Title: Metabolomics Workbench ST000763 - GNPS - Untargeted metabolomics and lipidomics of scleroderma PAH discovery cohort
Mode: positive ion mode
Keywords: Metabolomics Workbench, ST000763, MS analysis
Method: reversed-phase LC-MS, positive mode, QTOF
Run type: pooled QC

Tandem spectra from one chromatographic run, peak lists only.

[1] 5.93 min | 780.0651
184.0726 (100)
595.4742 (5)
596.4697 (14)
720.4638 (12)

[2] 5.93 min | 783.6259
86.0979 (3)
124.9999 (8)
184.0724 (100)
185.0752 (44)
503.3308 (3)
520.3380 (3)
521.3439 (3)
781.0672 (13)

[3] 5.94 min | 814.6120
184.0730 (15)
342.3089 (2)
627.5342 (7)
628.5381 (9)
629.5400 (47)
673.5182 (4)
756.5540 (100)

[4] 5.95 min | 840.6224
184.0725 (12)
782.5669 (100)
840.6130 (29)

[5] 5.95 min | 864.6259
184.0730 (11)
806.5670 (100)
864.6172 (23)

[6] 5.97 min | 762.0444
184.0742 (8)
472.2373 (1)
475.8065 (1)
478.3322 (5)
500.3139 (4)
502.3263 (3)
528.5157 (3)
546.5209 (2)
573.4833 (2)
621.4885 (4)
633.9235 (3)
678.4577 (1)
703.5783 (8)
708.4670 (4)
725.5662 (2)
732.5148 (1)
744.5657 (1)
762.0456 (100)

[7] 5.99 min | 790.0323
184.0733 (26)
185.0742 (7)
568.5086 (11)
600.5064 (11)
604.5333 (19)
627.5388 (22)
645.4852 (14)
648.5488 (9)
649.5244 (9)
692.4936 (25)
730.5219 (16)
731.6125 (13)
732.5475 (13)
751.5700 (75)
760.0699 (8)
780.5606 (10)
782.5536 (10)
790.0410 (100)

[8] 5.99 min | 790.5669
184.0737 (11)
369.3521 (6)
404.3887 (3)
585.4956 (1)
605.5394 (2)
607.4706 (5)
649.5198 (6)
692.4990 (1)
703.5746 (1)
731.4606 (5)
732.5536 (19)
751.5688 (1)
751.5952 (1)
752.5807 (2)
760.5591 (1)
769.4597 (1)
778.5389 (1)
790.5594 (100)

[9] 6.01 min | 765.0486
184.0725 (87)
339.2856 (9)
568.5023 (14)
623.5063 (100)
624.5054 (55)
666.4927 (12)
692.4769 (12)
692.5211 (12)
706.5452 (78)
706.6039 (15)
707.5561 (24)
725.5405 (13)
730.5489 (19)
732.5671 (8)
751.5481 (8)
751.5763 (22)
756.5590 (22)
765.0534 (59)

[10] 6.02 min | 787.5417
184.0728 (43)
185.0747 (3)
727.5704 (8)
728.4751 (3)
729.5911 (100)

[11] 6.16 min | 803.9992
146.9826 (2)
184.0735 (68)
185.0763 (6)
478.3285 (4)
599.4937 (6)
621.4861 (52)
745.4778 (60)
758.5707 (29)
782.5668 (89)
783.5710 (100)
784.5743 (46)

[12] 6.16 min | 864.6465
184.0729 (14)
526.3412 (2)
623.4891 (6)
624.5086 (14)
679.5564 (6)
764.5057 (3)
765.5242 (8)
782.5682 (3)
804.5575 (4)
806.5668 (100)
846.6266 (7)

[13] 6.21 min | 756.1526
184.0732 (100)
185.0687 (5)

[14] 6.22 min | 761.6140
124.9999 (3)
184.0734 (100)
185.0764 (51)
186.0778 (39)
187.0807 (6)
759.1414 (6)

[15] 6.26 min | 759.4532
86.0982 (4)
125.0003 (9)
184.0727 (100)
184.9621 (4)
185.0751 (37)
496.3386 (3)
497.3439 (4)
576.5073 (2)
757.1490 (14)

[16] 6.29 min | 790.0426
184.0724 (7)
478.3274 (6)
479.3303 (2)
502.3378 (3)
526.3321 (3)
527.3279 (2)
605.5521 (29)
649.5174 (100)
790.0414 (46)

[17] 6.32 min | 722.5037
145.1012 (3)
159.1202 (3)
184.0735 (33)
185.0766 (9)
186.0773 (4)
266.2856 (6)
277.2515 (5)
279.2722 (7)
328.2645 (3)
359.2587 (100)
361.2727 (18)
362.2459 (16)
364.2599 (62)
438.3011 (4)
482.2657 (6)
581.4957 (41)
704.5056 (10)
705.4869 (3)

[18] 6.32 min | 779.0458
184.0732 (61)
503.3349 (6)
623.4977 (3)
650.4179 (4)
732.5321 (2)
732.5798 (3)
758.5684 (100)
759.5519 (2)
759.5741 (2)
779.0470 (36)

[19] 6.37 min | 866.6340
184.0725 (12)
626.5189 (2)
783.5762 (2)
808.5847 (100)
866.6323 (31)

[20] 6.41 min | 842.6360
184.0732 (13)
784.5853 (100)
842.6337 (25)

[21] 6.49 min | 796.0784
184.0727 (100)
185.0759 (4)
623.4977 (7)
624.5040 (4)
747.4970 (8)
748.4997 (5)
766.5756 (14)
784.5867 (44)
785.5883 (39)
796.0673 (16)

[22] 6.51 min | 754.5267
184.0713 (8)
327.2884 (9)
570.5147 (6)
571.5291 (26)
613.5168 (100)
694.5009 (7)
695.5146 (53)
752.1620 (2)

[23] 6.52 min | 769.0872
124.9994 (5)
184.0732 (100)
185.0760 (22)
186.0774 (8)
528.3317 (2)
579.5386 (4)
627.5245 (4)
731.6071 (8)
753.5898 (11)
766.1075 (3)

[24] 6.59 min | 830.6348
184.0725 (20)
647.4982 (11)
743.5737 (10)
771.4916 (11)
772.5829 (100)

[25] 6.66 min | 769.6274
124.9998 (3)
184.0729 (100)
185.0759 (18)
628.5349 (10)
760.5845 (44)
761.5877 (43)
767.1328 (3)

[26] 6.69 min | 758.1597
125.0005 (3)
184.0733 (100)

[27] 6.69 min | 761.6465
86.0979 (5)
125.0001 (11)
184.0726 (100)
184.8559 (3)
184.9607 (5)
185.0751 (39)
496.3387 (3)
497.3440 (4)
578.5231 (2)
759.1589 (17)

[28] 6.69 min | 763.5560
124.9994 (3)
184.0731 (100)
185.0760 (47)
186.0774 (34)
187.0798 (5)
761.1619 (4)

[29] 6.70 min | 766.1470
184.0726 (100)
186.0764 (9)
580.5343 (17)
581.5436 (9)
625.5113 (41)
707.4922 (8)
763.6003 (9)

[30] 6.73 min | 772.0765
125.0001 (4)
184.0731 (100)
185.0767 (13)
504.3442 (3)
577.5162 (2)
578.5179 (3)
599.4970 (7)
600.4980 (5)
723.4962 (6)
724.4944 (7)
760.5848 (47)
761.5873 (43)
762.5887 (2)
772.0735 (15)

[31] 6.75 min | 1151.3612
184.0733 (10)
371.1258 (2)
504.3451 (5)
723.5009 (11)
760.5825 (59)
760.6139 (10)
761.5905 (5)
768.5805 (3)
782.5660 (100)
783.5703 (4)
786.5920 (6)
809.5482 (8)
989.7380 (3)
1151.3638 (79)

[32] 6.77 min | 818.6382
184.0728 (42)
760.5859 (100)

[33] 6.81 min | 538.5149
236.2375 (21)
252.2656 (7)
254.2513 (4)
256.2730 (3)
264.2678 (64)
281.0535 (2)
282.0558 (3)
282.2789 (9)
283.0544 (3)
490.5050 (5)
502.5016 (10)
520.5101 (100)
538.5180 (27)

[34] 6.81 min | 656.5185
175.1448 (5)
187.1508 (6)
199.1434 (9)
201.1661 (15)
267.2118 (12)
287.2363 (10)
309.0479 (9)
335.2617 (19)
337.2768 (100)
359.2610 (9)
359.2734 (6)
361.2608 (25)
591.3849 (5)
621.4110 (10)
621.4912 (37)
639.4568 (5)
639.5081 (20)
656.5221 (87)

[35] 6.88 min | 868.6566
184.0725 (10)
628.5347 (5)
769.5512 (7)
810.5978 (100)
868.6443 (22)

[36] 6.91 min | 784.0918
124.9990 (3)
184.0733 (100)
185.0778 (8)
758.5560 (2)
760.5799 (3)
763.5969 (3)
781.1364 (2)
781.5497 (3)
784.0832 (3)

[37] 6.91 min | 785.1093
124.9997 (2)
184.0728 (100)
185.0768 (8)
603.5405 (3)
760.5878 (5)
761.5829 (5)
782.5548 (7)
782.5863 (3)
783.5640 (9)

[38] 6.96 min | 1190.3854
184.0739 (4)
749.5114 (7)
761.5721 (2)
782.5739 (2)
784.6001 (1)
786.5999 (57)
787.6093 (9)
788.6088 (4)
808.5805 (66)
809.5955 (4)
810.6068 (4)
811.6016 (3)
812.6095 (2)
812.6290 (2)
836.6159 (1)
1190.3690 (100)

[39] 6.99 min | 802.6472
184.0733 (26)
742.5753 (6)
744.5894 (100)
786.6025 (3)
796.5829 (6)

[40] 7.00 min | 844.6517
184.0736 (12)
786.6008 (100)
844.6483 (26)

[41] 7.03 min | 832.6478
184.0728 (20)
627.5388 (3)
649.5145 (43)
745.5905 (9)
773.5073 (44)
774.6000 (100)

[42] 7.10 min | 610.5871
59.0627 (19)
264.2737 (1)
311.2589 (2)
312.2699 (1)
313.2542 (1)
313.2630 (2)
337.2801 (3)
338.2800 (3)
339.2820 (4)
369.3554 (2)
369.3636 (1)
534.5321 (2)
552.5403 (1)
575.4975 (17)
592.5801 (2)
593.4983 (2)
593.5098 (2)
610.5877 (100)

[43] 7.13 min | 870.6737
184.0732 (10)
812.6163 (100)
870.6675 (19)

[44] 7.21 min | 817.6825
184.0732 (21)
185.0745 (1)
465.3442 (3)
575.4533 (1)
632.5699 (1)
655.6115 (1)
758.5107 (3)
758.6066 (1)
759.5737 (3)
759.6351 (23)
761.5900 (3)
799.6686 (2)
815.0618 (1)
817.6777 (100)

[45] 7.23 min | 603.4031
88.0763 (24)
213.1653 (100)

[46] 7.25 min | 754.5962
203.1802 (6)
204.1846 (5)
295.3176 (5)
307.2966 (4)
308.3029 (5)
361.2727 (45)
362.2762 (100)
363.2799 (69)
392.2912 (44)
393.2936 (64)
394.2971 (39)
484.2760 (4)
485.2834 (10)
486.2865 (6)
611.5407 (6)
612.5372 (9)
613.5495 (100)
736.5495 (12)

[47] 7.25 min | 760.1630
124.9999 (3)
184.0730 (100)
185.0765 (4)
758.1896 (3)

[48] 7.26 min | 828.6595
184.0731 (51)
185.0786 (7)
337.2710 (6)
338.2746 (5)
385.2727 (100)
393.2961 (8)
444.3218 (60)
500.3472 (4)
508.2816 (10)
687.5598 (24)
687.5793 (17)
728.5546 (4)
729.5604 (20)
769.4863 (3)
770.6052 (99)
796.6287 (3)
810.5794 (5)
822.6341 (3)

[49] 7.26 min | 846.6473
184.0728 (19)
788.6136 (100)
846.6420 (73)

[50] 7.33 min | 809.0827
184.0733 (51)
504.3458 (12)
505.3406 (6)
506.3630 (9)
507.3637 (6)
605.5530 (7)
624.5720 (19)
625.4979 (7)
625.5738 (68)
627.5363 (6)
666.9713 (5)
748.5590 (15)
749.5655 (100)
751.5207 (15)
784.5698 (7)
788.6189 (28)
789.6231 (12)
790.6225 (7)

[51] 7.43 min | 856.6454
184.0724 (12)
673.5172 (1)
796.6364 (2)
797.5288 (1)
798.6323 (11)
856.6393 (100)

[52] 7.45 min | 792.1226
184.0753 (89)
185.0798 (22)
186.0761 (45)
605.5539 (22)
612.5650 (34)
627.5355 (19)
732.5845 (37)
736.5599 (16)
762.6030 (33)
773.6318 (41)
773.6595 (48)
784.5762 (30)
784.5980 (25)
784.6513 (13)
788.6112 (58)
788.6325 (100)
789.6447 (13)
792.1199 (36)

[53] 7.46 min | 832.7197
125.0008 (2)
184.0732 (100)
185.0768 (14)
649.5183 (9)
670.6257 (4)
773.5095 (12)
773.6462 (6)
774.6533 (75)
814.6829 (5)

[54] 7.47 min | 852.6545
162.9585 (1)
184.0735 (10)
186.0781 (1)
262.0522 (2)
669.4964 (1)
669.6025 (4)
749.4787 (1)
749.5040 (1)
792.4731 (1)
792.5250 (10)
792.5748 (1)
793.5121 (7)
793.5513 (1)
793.5903 (6)
794.6017 (12)
821.6443 (1)
822.6152 (3)
852.6512 (100)

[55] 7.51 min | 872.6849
184.0729 (16)
814.6328 (100)

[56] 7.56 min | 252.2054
57.0718 (3)
109.0358 (3)
117.0945 (5)
123.0899 (3)
126.0669 (31)
127.0504 (8)
150.0233 (15)
151.0893 (11)
165.1425 (6)
168.1137 (49)
168.1414 (6)
179.1109 (12)
193.0978 (4)
210.1205 (11)
210.1626 (25)
210.9894 (8)
235.1690 (76)
252.2055 (100)

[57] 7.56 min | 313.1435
91.0551 (100)
121.0223 (12)
149.0237 (98)
205.0853 (42)
239.0685 (6)
313.1476 (81)

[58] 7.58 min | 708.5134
439.2071 (3)
495.2642 (15)
551.3278 (20)
593.5141 (2)
607.3871 (28)
663.4536 (62)
667.2217 (4)
667.2484 (2)
708.5088 (100)

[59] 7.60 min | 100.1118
53.0421 (5)
55.0578 (100)
83.0874 (65)
100.1145 (60)

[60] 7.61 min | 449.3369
59.0636 (34)
162.9454 (10)
222.0150 (2)
262.2514 (8)
288.1992 (2)
350.3422 (6)
366.2112 (8)
410.3037 (13)
419.3124 (100)
449.3417 (54)

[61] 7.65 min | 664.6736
100.1127 (7)
252.2750 (7)
282.2795 (15)
299.3006 (17)
310.3135 (18)
327.3241 (7)
327.3435 (7)
439.2026 (13)
495.2630 (14)
496.2749 (36)
552.3250 (30)
565.5665 (100)
608.3911 (50)
628.6094 (8)
629.5261 (29)
629.5600 (13)
646.5729 (8)
646.6128 (60)

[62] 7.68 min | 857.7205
184.0730 (24)
758.5817 (6)
774.5527 (3)
799.6683 (100)
813.6832 (2)
857.7213 (30)

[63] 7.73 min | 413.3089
86.0980 (1)
100.1137 (3)
101.1179 (1)
118.9228 (2)
136.9314 (1)
162.9461 (16)
184.0739 (1)
222.0199 (4)
236.2351 (2)
240.0384 (1)
264.2670 (7)
281.1922 (2)
301.1403 (4)
378.3036 (3)
383.7807 (2)
395.2950 (2)
404.3084 (21)
413.3119 (100)

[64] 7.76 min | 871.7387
184.0734 (16)
812.5679 (3)
813.6826 (100)
871.7357 (12)

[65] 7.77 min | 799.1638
184.0727 (71)
185.0758 (6)
604.5969 (3)
626.5805 (15)
627.5710 (5)
627.5898 (6)
750.5732 (25)
751.5787 (22)
762.5945 (4)
769.6152 (2)
781.6611 (4)
782.5665 (3)
784.5918 (5)
787.6652 (100)
788.6708 (89)
799.1528 (55)

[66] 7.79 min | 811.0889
184.0728 (15)
252.2703 (2)
264.2679 (26)
282.2785 (3)
612.6052 (14)
614.6230 (3)
626.5832 (5)
627.5854 (31)
630.6171 (38)
631.6177 (2)
648.6223 (5)
750.5703 (5)
751.5751 (43)
792.6652 (100)
793.6673 (4)

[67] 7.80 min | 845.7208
184.0729 (18)
787.5920 (5)
787.6672 (100)
845.7139 (35)

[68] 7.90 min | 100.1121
53.0423 (4)
55.0577 (100)
83.0871 (77)
100.1141 (72)

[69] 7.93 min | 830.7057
184.0728 (13)
185.0760 (4)
186.0764 (2)
640.5948 (1)
647.5016 (1)
653.6016 (1)
764.5867 (1)
765.5932 (1)
771.4969 (1)
772.6138 (3)
776.5905 (1)
778.5983 (1)
812.6860 (1)
823.6531 (2)
823.6795 (1)
824.6674 (4)
825.6641 (2)
830.7012 (100)

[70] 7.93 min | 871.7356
184.0724 (15)
813.6792 (100)
871.7328 (14)

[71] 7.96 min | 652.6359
59.0626 (8)
264.2632 (3)
337.2705 (4)
353.2563 (4)
353.2754 (3)
355.2857 (49)
379.2832 (13)
407.3198 (10)
435.3467 (22)
463.3797 (17)
491.3990 (15)
519.4438 (5)
547.4712 (7)
575.4946 (11)
617.5427 (11)
634.6143 (8)
635.5245 (6)
652.6309 (100)

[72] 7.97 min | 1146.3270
266.9900 (1)
281.0513 (3)
341.0196 (6)
355.0702 (8)
371.0990 (13)
429.0862 (11)
445.1144 (7)
445.1300 (3)
503.1134 (4)
519.1360 (1)
667.1650 (1)
836.1707 (1)
876.6585 (1)
1095.2462 (1)
1111.2527 (3)
1111.2825 (4)
1111.3127 (3)
1146.3120 (100)

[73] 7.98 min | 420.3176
149.0198 (1)
162.9460 (19)
171.1341 (1)
184.0696 (2)
222.0097 (1)
222.0238 (1)
252.9859 (3)
264.2708 (7)
281.0237 (1)
312.9995 (5)
325.0345 (10)
337.0857 (2)
355.0768 (5)
385.3351 (2)
403.1491 (6)
403.2396 (2)
411.3197 (15)
420.3186 (100)

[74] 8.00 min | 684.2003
147.0669 (1)
207.0320 (2)
221.0851 (5)
223.0619 (1)
266.9988 (2)
281.0530 (3)
295.1029 (1)
324.9869 (1)
341.0163 (19)
355.0703 (11)
400.9804 (3)
429.0888 (27)
445.1129 (2)
651.1454 (1)
684.2019 (100)
